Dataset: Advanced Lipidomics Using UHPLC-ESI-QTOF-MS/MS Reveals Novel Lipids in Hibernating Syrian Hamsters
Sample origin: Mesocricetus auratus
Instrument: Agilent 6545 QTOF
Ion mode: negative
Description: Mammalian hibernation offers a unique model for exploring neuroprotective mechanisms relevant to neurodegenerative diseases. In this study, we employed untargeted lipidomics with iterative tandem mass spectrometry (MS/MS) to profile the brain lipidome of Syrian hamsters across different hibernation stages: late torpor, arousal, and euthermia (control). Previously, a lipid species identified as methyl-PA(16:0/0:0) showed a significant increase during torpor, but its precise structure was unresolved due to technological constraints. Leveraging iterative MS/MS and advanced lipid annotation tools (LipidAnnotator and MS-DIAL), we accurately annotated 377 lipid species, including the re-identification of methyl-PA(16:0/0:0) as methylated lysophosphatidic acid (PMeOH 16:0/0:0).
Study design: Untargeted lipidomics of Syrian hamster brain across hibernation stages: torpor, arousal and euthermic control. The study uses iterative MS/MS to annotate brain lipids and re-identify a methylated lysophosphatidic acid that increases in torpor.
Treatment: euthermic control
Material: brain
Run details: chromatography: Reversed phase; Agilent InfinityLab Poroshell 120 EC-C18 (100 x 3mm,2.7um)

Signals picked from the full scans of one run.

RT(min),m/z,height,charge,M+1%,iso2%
0.84,341.197,1.1e3,-,-,-
0.84,590.274,1.1e3,-,-,-
0.84,437.217,1.0e3,-,-,-
0.85,229.144,5.6e3,-,-,-
0.85,307.142,4.6e3,-,-,-
0.85,369.227,3.6e3,1,28,-
0.85,265.144,3.2e3,-,-,-
0.85,179.107,2.9e3,-,-,-
0.85,144.045,2.9e3,-,-,-
0.85,263.129,2.6e3,-,-,-
0.85,297.134,2.0e3,-,-,-
0.85,409.222,1.9e3,-,-,-
0.85,251.092,1.7e3,-,-,-
0.85,546.247,1.6e3,-,-,-
0.85,264.129,1.5e3,-,-,-
0.85,290.139,1.5e3,-,-,-
0.85,183.138,1.1e3,-,-,-
0.86,197.118,5.5e3,-,-,-
0.86,209.117,3.2e3,-,-,-
0.86,177.091,3.1e3,1,21,-
0.86,219.102,2.7e3,-,-,-
0.86,389.195,2.0e3,-,-,-
0.86,564.258,1.9e3,1,44,-
0.86,153.128,1.8e3,-,-,-
0.86,548.262,1.6e3,1,41,-
0.86,317.159,1.3e3,-,-,-
0.86,457.244,1.1e3,-,-,-
0.86,371.181,1.1e3,-,-,-
0.86,323.186,1.1e3,-,-,-
0.87,368.059,5.8e3,-,-,-
0.87,375.217,5.6e3,1,36,-
0.87,391.212,5.4e3,1,27,-
0.87,281.139,2.3e3,-,-,-
0.87,256.156,2.0e3,-,-,-
0.87,235.133,1.8e3,-,-,-
0.87,395.206,1.6e3,-,-,-
0.87,397.222,1.2e3,-,-,-
0.87,293.139,9.5e2,-,-,-
0.88,353.232,5.0e3,1,21,-
0.88,214.145,4.2e3,-,-,-
0.88,129.092,3.8e3,-,-,-
0.88,227.128,3.6e3,-,-,-
0.88,221.118,3.4e3,1,20,-
0.88,199.133,2.5e3,-,-,-
0.88,241.145,1.8e3,-,-,-
0.88,359.171,1.8e3,-,-,-
0.88,168.103,1.7e3,-,-,-
0.88,374.219,1.7e3,-,-,-
0.88,299.149,1.6e3,-,-,-
0.88,141.128,1.4e3,-,-,-
0.88,487.304,1.2e3,-,-,-
0.88,309.172,1.1e3,-,-,-
0.88,413.217,1.0e3,-,-,-
0.88,111.081,9.5e2,-,-,-
0.88,287.150,5.1e3,1,17,-
0.88,242.176,3.0e3,-,-,-
0.88,325.200,2.3e3,-,-,-
0.88,221.154,2.2e3,-,-,-
0.88,191.107,2.2e3,-,-,-
0.88,223.133,2.1e3,-,-,-
0.88,343.176,1.9e3,-,-,-
0.88,329.163,1.6e3,-,-,-
0.88,341.160,1.5e3,-,-,-
0.88,253.144,1.4e3,-,-,-
0.88,217.122,1.3e3,-,-,-
0.89,293.175,6.4e3,1,25,-
0.89,303.145,4.3e3,-,-,-
0.89,243.124,3.6e3,-,-,-
0.89,181.123,3.1e3,-,-,-
0.89,231.160,3.0e3,-,-,-
0.89,165.978,2.7e3,-,-,-
0.89,131.082,1.7e3,-,-,-
0.89,165.128,1.6e3,-,-,-
0.89,526.277,1.5e3,1,51,-
0.89,163.113,1.5e3,-,-,-
0.89,269.139,1.4e3,-,-,-
0.89,425.216,1.2e3,-,-,-
0.89,355.190,1.2e3,-,-,-
0.89,158.975,1.1e3,-,-,-
0.89,510.282,1.1e3,-,-,-
0.89,236.105,1.0e3,-,-,-
0.89,101.934,1.0e3,-,-,-
0.89,455.228,9.5e2,-,-,-
0.90,207.102,6.3e3,1,17,-
0.90,225.113,6.2e3,1,18,-
0.90,183.102,4.4e3,-,-,-
0.90,307.191,3.6e3,1,24,-
0.90,285.134,1.8e3,-,-,-
0.90,267.160,1.8e3,-,-,-
0.90,237.112,1.6e3,-,-,-
0.90,315.195,1.6e3,-,-,-
0.90,269.189,1.4e3,-,-,-
0.90,313.180,1.4e3,-,-,-
0.90,542.272,1.2e3,-,-,-
0.91,153.092,5.4e3,-,-,-
0.91,165.054,4.5e3,-,-,-
0.91,167.144,4.3e3,-,-,-
0.91,213.055,3.5e3,1,21,-
0.91,155.107,2.6e3,-,-,-
0.91,187.113,1.7e3,-,-,-
0.91,186.114,1.4e3,-,-,-
0.92,247.134,2.4e3,-,-,-
0.92,330.236,2.2e3,-,-,-
0.92,213.149,2.2e3,-,-,-
0.92,281.175,1.5e3,-,-,-
0.93,345.228,5.3e3,1,21,-
0.93,237.149,4.0e3,1,20,-
0.93,219.139,3.1e3,1,15,-
0.93,167.107,3.1e3,-,-,-
0.93,289.180,1.4e3,-,-,-
0.93,195.138,1.2e3,-,-,-
0.93,201.149,1.1e3,-,-,-
0.93,143.107,7.4e3,1,12,-
0.93,381.227,2.5e3,1,31,-
0.94,154.062,5.3e3,-,-,-
0.95,377.196,1.4e3,-,-,-
0.95,270.171,1.1e3,-,-,-
0.95,239.165,1.0e3,-,-,-
0.96,331.191,4.6e3,1,27,-
0.96,295.191,2.7e3,-,-,-
0.96,173.104,2.7e3,-,-,-
0.97,379.248,2.5e3,1,32,-
0.97,181.086,1.9e3,-,-,-
0.98,145.097,1.5e3,-,-,-
0.98,277.181,4.5e3,1,21,-
0.98,363.253,1.2e3,-,-,-
0.98,405.228,1.2e3,-,-,-
0.98,205.123,1.1e3,-,-,-
0.98,514.324,1.0e3,-,-,-
0.98,407.242,9.7e2,-,-,-
0.99,359.222,5.0e3,1,25,-
0.99,327.217,4.9e3,1,27,-
0.99,373.201,3.2e3,-,-,-
0.99,395.243,2.9e3,1,29,-
0.99,361.237,2.8e3,1,29,-
0.99,377.232,2.6e3,1,27,-
0.99,357.207,2.5e3,1,32,-
0.99,337.237,2.5e3,-,-,-
0.99,291.197,2.4e3,1,20,-
0.99,379.211,2.1e3,1,38,-
0.99,297.206,1.9e3,1,25,-
0.99,255.196,1.9e3,-,-,-
0.99,341.269,1.8e3,-,-,-
0.99,253.180,1.6e3,-,-,-
0.99,169.123,1.6e3,-,-,-
0.99,357.264,1.6e3,-,-,-
0.99,355.248,1.5e3,-,-,-
0.99,357.225,1.5e3,-,-,-
0.99,439.233,1.5e3,-,-,-
0.99,441.249,1.5e3,-,-,-
0.99,315.217,1.4e3,-,-,-
0.99,373.258,1.3e3,-,-,-
0.99,371.243,1.3e3,-,-,-
0.99,293.211,1.3e3,-,-,-
0.99,552.293,1.3e3,1,45,-
0.99,443.262,1.2e3,-,-,-
0.99,381.263,1.1e3,-,-,-
0.99,241.180,1.0e3,-,-,-
0.99,385.258,9.9e2,-,-,-
0.99,251.165,9.8e2,-,-,-
0.99,409.261,9.6e2,-,-,-
1.00,265.156,5.5e3,-,-,-
1.00,299.222,2.9e3,-,-,-
1.00,249.149,2.7e3,-,-,-
1.00,339.252,2.7e3,-,-,-
1.00,285.206,1.6e3,1,31,-
1.00,315.253,1.5e3,-,-,-
1.00,425.254,1.5e3,-,-,-
1.00,215.164,1.4e3,-,-,-
1.00,270.215,1.4e3,-,-,-
1.00,538.277,1.2e3,-,-,-
1.00,506.252,1.2e3,1,34,-
1.00,363.217,1.1e3,-,-,-
1.00,257.175,1.1e3,-,-,-
1.00,275.165,1.1e3,-,-,-
1.00,387.238,1.0e3,-,-,-
1.00,193.123,1.0e3,-,-,-
1.00,536.299,9.8e2,-,-,-
1.02,179.056,2.3e3,-,-,-
1.03,134.018,1.3e3,-,-,-
1.03,409.107,2.0e3,1,33,-
1.04,221.154,1.6e3,-,-,-
1.06,1006.009,1.4e3,-,-,-
1.07,267.196,4.6e3,-,-,-
1.08,269.212,5.7e3,-,-,-
1.08,271.227,1.3e3,-,-,-
1.11,161.006,2.8e3,-,-,-
1.11,191.019,1.4e3,-,-,-
1.12,171.138,7.7e3,1,16,-
1.13,341.212,6.9e3,1,29,-
1.13,325.217,1.2e3,-,-,-
1.13,423.239,1.1e3,-,-,-
1.13,279.196,1.1e3,-,-,-
1.14,299.222,3.4e3,1,26,-
1.14,359.222,2.9e3,-,-,-
1.15,445.295,4.6e3,1,28,12
1.15,289.087,2.2e3,-,-,-
1.16,281.212,8.0e3,1,24,-
1.18,301.217,2.1e3,-,-,-
1.19,159.010,1.0e3,-,-,-
